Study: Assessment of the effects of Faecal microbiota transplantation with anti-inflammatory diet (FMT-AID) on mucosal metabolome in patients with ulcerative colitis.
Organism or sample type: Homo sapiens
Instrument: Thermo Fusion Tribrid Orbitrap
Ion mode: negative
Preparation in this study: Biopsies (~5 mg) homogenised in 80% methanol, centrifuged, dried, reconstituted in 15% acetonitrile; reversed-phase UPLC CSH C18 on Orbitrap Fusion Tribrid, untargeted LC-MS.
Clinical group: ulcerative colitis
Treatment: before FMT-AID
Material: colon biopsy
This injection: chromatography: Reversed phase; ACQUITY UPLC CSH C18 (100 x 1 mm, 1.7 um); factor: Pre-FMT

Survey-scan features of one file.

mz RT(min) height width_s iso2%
213.871 1.55 2.1e4 18 -
281.020 1.55 2.0e4 9 -
286.926 1.58 1.9e5 12 -
166.835 1.58 1.8e5 25 -
288.923 1.58 1.8e5 12 -
243.028 1.58 1.4e5 42 -
256.997 1.58 9.3e4 26 -
250.949 1.58 8.5e4 12 -
144.870 1.58 8.3e4 16 -
146.867 1.58 7.7e4 18 -
168.832 1.58 7.2e4 25 -
290.920 1.58 7.2e4 12 -
96.922 1.58 7.0e4 23 -
161.842 1.58 6.5e4 26 -
252.946 1.58 5.6e4 12 -
294.030 1.58 4.9e4 49 -
172.871 1.58 4.7e4 19 -
258.994 1.58 3.6e4 25 -
80.917 1.58 3.5e4 42 -
404.656 1.58 3.2e4 18 -
196.985 1.58 3.1e4 34 -
358.837 1.58 2.7e4 7 -
196.627 1.58 2.7e4 26 -
153.871 1.58 2.4e4 16 -
406.653 1.58 2.4e4 18 -
254.981 1.58 2.3e4 16 -
195.793 1.58 2.1e4 23 -
195.001 1.58 2.1e4 19 -
130.889 1.58 2.1e4 9 -
347.041 1.58 2.0e4 32 -
304.897 1.58 2.0e4 11 -
272.001 1.58 1.9e4 18 -
463.855 1.58 1.8e4 16 -
402.659 1.58 1.7e4 12 -
185.057 1.58 1.5e4 11 -
199.799 1.61 1.8e5 30 -
154.898 1.61 1.5e5 23 -
197.815 1.61 1.5e5 35 -
195.818 1.61 1.3e5 32 -
158.847 1.61 6.2e4 28 -
159.845 1.61 4.5e4 21 -
108.902 1.61 3.8e4 21 -
199.792 1.61 2.5e4 14 -
260.768 1.61 2.4e4 28 -
138.020 1.61 2.1e4 19 -
406.013 1.61 2.0e4 18 -
325.900 1.61 1.6e4 21 -
156.896 1.64 1.0e5 21 -
140.012 1.64 8.5e4 41 -
138.921 1.64 4.5e4 21 -
201.796 1.64 3.6e4 37 -
148.864 1.64 2.7e4 14 -
262.765 1.64 2.4e4 32 -
168.043 1.64 2.4e4 30 -
110.899 1.64 2.3e4 18 -
201.042 1.64 2.2e4 37 -
222.798 1.64 2.1e4 16 -
607.079 1.64 2.1e4 32 -
178.859 1.64 2.0e4 21 -
167.884 1.64 1.5e4 7 -
241.758 1.67 1.5e5 33 -
166.837 1.67 1.1e5 23 -
239.761 1.67 9.0e4 25 -
221.825 1.67 6.1e4 28 -
211.874 1.67 4.8e4 21 -
176.884 1.67 3.9e4 25 -
195.823 1.67 3.7e4 19 -
310.103 1.67 2.7e4 9 -
140.918 1.67 2.7e4 21 -
158.893 1.67 2.6e4 19 -
154.881 1.67 2.1e4 14 -
211.049 1.67 1.9e4 7 -
210.843 1.67 1.6e4 12 -
199.809 1.70 2.0e5 18 -
199.800 1.70 1.6e5 34 -
154.919 1.70 1.2e5 28 -
243.756 1.70 1.0e5 23 -
197.816 1.70 6.7e4 53 -
195.820 1.70 5.9e4 39 -
152.884 1.70 5.5e4 19 -
250.076 1.70 4.0e4 11 -
133.051 1.70 3.2e4 14 -
78.919 1.70 3.1e4 39 -
245.753 1.70 2.7e4 28 -
293.742 1.70 2.0e4 7 -
158.863 1.70 1.9e4 9 -
297.734 1.72 2.4e5 14 45
174.887 1.72 1.2e5 28 -
613.141 1.72 4.5e4 35 -
301.728 1.72 3.0e4 12 -
180.859 1.72 2.4e4 19 -
469.713 1.72 2.3e4 7 -
407.661 1.72 2.0e4 7 -
220.801 1.72 1.8e4 11 -
320.702 1.72 1.7e4 11 -
118.900 1.72 1.7e4 14 -
177.913 1.72 1.6e4 14 -
214.049 1.72 1.5e4 18 -
130.878 1.72 1.4e4 9 -
409.657 1.75 1.9e5 9 -
295.737 1.75 1.7e5 14 -
443.679 1.75 1.6e5 11 -
417.645 1.75 1.4e5 11 -
437.688 1.75 1.0e5 11 -
216.854 1.75 6.3e4 26 -
445.676 1.75 6.2e4 12 -
188.857 1.75 4.0e4 28 -
223.822 1.75 3.9e4 25 -
419.642 1.75 3.8e4 7 -
420.603 1.75 3.8e4 11 -
156.916 1.75 3.7e4 26 -
231.999 1.75 3.1e4 26 -
434.580 1.75 2.9e4 9 -
315.885 1.75 2.8e4 16 -
432.583 1.75 2.7e4 9 -
195.828 1.75 2.4e4 12 -
237.936 1.75 2.3e4 7 -
445.982 1.75 2.2e4 25 -
145.062 1.75 2.1e4 23 -
439.685 1.78 2.5e5 11 -
166.009 1.78 8.6e4 12 -
418.606 1.78 6.6e4 11 -
416.609 1.78 6.2e4 11 -
236.878 1.78 3.7e4 134 -
127.874 1.78 2.7e4 18 -
414.612 1.78 2.7e4 7 -
166.924 1.78 2.2e4 21 -
245.950 1.78 2.1e4 9 -
444.024 1.78 1.9e4 28 -
94.990 1.78 1.9e4 11 -
226.012 1.81 1.7e5 18 -
203.844 1.81 1.6e5 12 -
128.038 1.81 7.8e4 19 -
211.831 1.81 6.9e4 14 -
206.840 1.81 5.8e4 25 -
279.908 1.81 5.7e4 19 -
128.037 1.81 5.4e4 19 -
181.839 1.81 4.1e4 26 -
243.953 1.81 3.5e4 12 -
295.094 1.81 3.1e4 16 -
128.881 1.81 2.4e4 18 -
210.017 1.81 2.2e4 14 -
126.881 1.81 2.1e4 9 -
201.870 1.81 2.0e4 21 -
181.917 1.81 2.0e4 19 -
163.847 1.84 2.1e5 12 -
220.855 1.84 2.0e5 9 -
161.850 1.84 1.9e5 12 -
160.062 1.84 1.8e5 18 -
177.845 1.84 1.7e5 25 -
122.894 1.84 1.5e5 12 -
179.842 1.84 1.5e5 26 -
339.854 1.84 1.5e5 9 -
277.770 1.84 1.1e5 16 -
159.860 1.84 9.7e4 19 -
279.768 1.84 9.1e4 16 -
105.019 1.84 7.5e4 34 -
164.927 1.84 6.9e4 30 -
165.844 1.84 5.5e4 11 -
257.078 1.84 4.6e4 14 -
170.871 1.84 4.0e4 18 -
247.965 1.84 3.7e4 14 -
129.032 1.84 3.6e4 16 -
189.861 1.84 3.1e4 18 -
231.863 1.84 3.0e4 19 -
213.873 1.84 2.8e4 21 -
159.879 1.84 2.8e4 23 -
255.909 1.84 2.8e4 9 -
281.765 1.84 2.5e4 16 -
253.908 1.84 2.1e4 9 -
129.867 1.84 2.1e4 18 -
199.873 1.84 2.0e4 12 -
256.847 1.84 2.0e4 19 -
157.051 1.84 1.7e4 28 -
185.875 1.87 2.3e5 9 43
218.817 1.87 1.7e5 9 -
119.947 1.87 1.5e5 18 -
220.814 1.87 1.5e5 11 -
341.851 1.87 1.3e5 9 -
135.902 1.87 9.8e4 14 -
227.895 1.87 9.5e4 16 -
247.994 1.87 9.3e4 19 -
247.985 1.87 8.9e4 19 -
262.929 1.87 8.7e4 14 -
241.794 1.87 8.6e4 23 -
229.882 1.87 7.4e4 9 -
189.871 1.87 6.7e4 23 -
267.954 1.87 6.4e4 19 -
219.863 1.87 6.1e4 23 -
231.881 1.87 5.9e4 7 -
243.791 1.87 5.6e4 23 -
121.944 1.87 5.0e4 16 -
128.039 1.87 5.0e4 14 -
124.891 1.87 4.8e4 12 -
184.879 1.87 4.7e4 9 -
222.812 1.87 4.6e4 7 -
349.883 1.87 4.5e4 9 -
219.932 1.87 4.1e4 12 -
233.878 1.87 4.1e4 7 -
124.895 1.87 3.9e4 14 -
